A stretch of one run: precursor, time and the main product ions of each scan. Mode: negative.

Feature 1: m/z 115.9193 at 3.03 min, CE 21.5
- 70.7564   1
- 70.7608   1
- 99.9243   11
- 115.9193   100

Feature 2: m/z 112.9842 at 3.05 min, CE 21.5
- 68.9942   100
- 112.9842   10

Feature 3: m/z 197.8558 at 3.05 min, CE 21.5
- 56.9775   3
- 66.2356   3
- 68.6558   3
- 76.3805   3
- 82.3135   3
- 83.1842   3
- 83.3440   3
- 97.2630   3
- 97.2685   8
- 140.9203   3
- 194.4481   3
- 197.8559   100

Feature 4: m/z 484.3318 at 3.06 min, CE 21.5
- 59.0662   2
- 97.0478   3
- 120.0451   3
- 183.1030   3
- 187.8462   3
- 196.0371   10
- 287.2864   100
- 288.2927   9
- 418.5133   3
- 484.3317   87

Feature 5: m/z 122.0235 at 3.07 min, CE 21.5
- 70.9091   49
- 94.0283   28
- 122.0234   100

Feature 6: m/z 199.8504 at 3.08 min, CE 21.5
- 69.1486   8
- 99.9241   3
- 199.8503   100

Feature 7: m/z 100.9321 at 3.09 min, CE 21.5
- 99.9243   49
- 100.8983   1
- 100.9245   75
- 100.9321   100

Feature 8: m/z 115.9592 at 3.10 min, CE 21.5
- 99.9243   100
- 100.9246   5
- 115.9598   6

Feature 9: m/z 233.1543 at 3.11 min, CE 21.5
- 68.0117   1
- 71.1041   6
- 93.0825   2
- 140.9444   2
- 233.1543   100

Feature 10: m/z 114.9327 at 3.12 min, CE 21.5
- 68.9942   7
- 97.9297   9
- 99.9243   73
- 114.9327   100

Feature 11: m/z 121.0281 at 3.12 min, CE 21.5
- 66.0396   4
- 121.0281   100

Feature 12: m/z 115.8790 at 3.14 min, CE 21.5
- 69.0360   38
- 69.0403   17
- 99.9243   100
- 115.8764   5

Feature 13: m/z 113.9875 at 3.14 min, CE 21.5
- 68.9943   100
- 69.9975   90
- 97.9298   58

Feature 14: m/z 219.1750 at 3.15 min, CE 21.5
- 219.1308   1
- 219.1749   100
- 219.2102   1
- 219.2196   1

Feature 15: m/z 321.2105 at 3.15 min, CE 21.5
- 96.9594   1
- 321.2105   100

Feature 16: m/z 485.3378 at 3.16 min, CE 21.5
- 53.9275   6
- 196.0372   10
- 214.0478   3
- 288.2926   100
- 485.3377   100

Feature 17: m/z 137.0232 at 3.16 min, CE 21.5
- 74.0560   21
- 93.0331   56
- 93.0442   38
- 137.0235   100

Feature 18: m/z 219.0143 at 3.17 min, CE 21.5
- 219.1306   1
- 219.1395   1
- 219.1749   100
- 219.2103   1
- 219.2193   1

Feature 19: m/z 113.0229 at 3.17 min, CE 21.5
- 68.9942   100

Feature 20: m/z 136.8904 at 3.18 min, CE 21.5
- 93.0330   11
- 136.8905   100

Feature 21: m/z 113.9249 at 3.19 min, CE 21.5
- 68.9943   18
- 69.9103   17
- 69.9976   20
- 97.9297   11
- 113.9248   100

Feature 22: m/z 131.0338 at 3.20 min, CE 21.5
- 62.8903   6
- 70.0675   49
- 70.0718   11
- 85.0645   6
- 87.0435   16
- 99.9243   80
- 113.9248   100
- 131.0338   7

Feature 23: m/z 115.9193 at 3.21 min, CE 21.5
- 70.7585   2
- 99.9243   10
- 115.9193   100

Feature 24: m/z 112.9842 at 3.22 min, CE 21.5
- 68.9942   100
- 112.9842   9

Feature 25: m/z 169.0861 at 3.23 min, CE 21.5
- 71.0488   10
- 114.1066   9
- 125.0594   10
- 125.0959   100
- 134.8941   9
- 169.0859   36

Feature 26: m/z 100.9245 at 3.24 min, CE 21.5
- 78.0926   1
- 100.9245   100

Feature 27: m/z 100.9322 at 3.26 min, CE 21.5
- 94.9403   1
- 100.9321   100

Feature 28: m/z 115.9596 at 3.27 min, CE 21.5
- 99.9243   100
- 115.9594   7

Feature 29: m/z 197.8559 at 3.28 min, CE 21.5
- 70.7709   5
- 71.1327   12
- 71.1372   9
- 71.1404   6
- 92.5019   5
- 109.3700   4
- 197.8558   100

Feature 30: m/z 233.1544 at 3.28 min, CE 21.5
- 83.0486   2
- 97.1241   1
- 102.1083   2
- 202.7928   2
- 233.1543   100

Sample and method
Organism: Solanum lycopersicum
Instrument: Thermo Q Exactive Plus Orbitrap
Strain: Moneymaker
Treatment: control (no waterlogging)
Material: roots
Extract: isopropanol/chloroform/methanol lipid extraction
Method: C30 reversed phase, negative mode
Sample: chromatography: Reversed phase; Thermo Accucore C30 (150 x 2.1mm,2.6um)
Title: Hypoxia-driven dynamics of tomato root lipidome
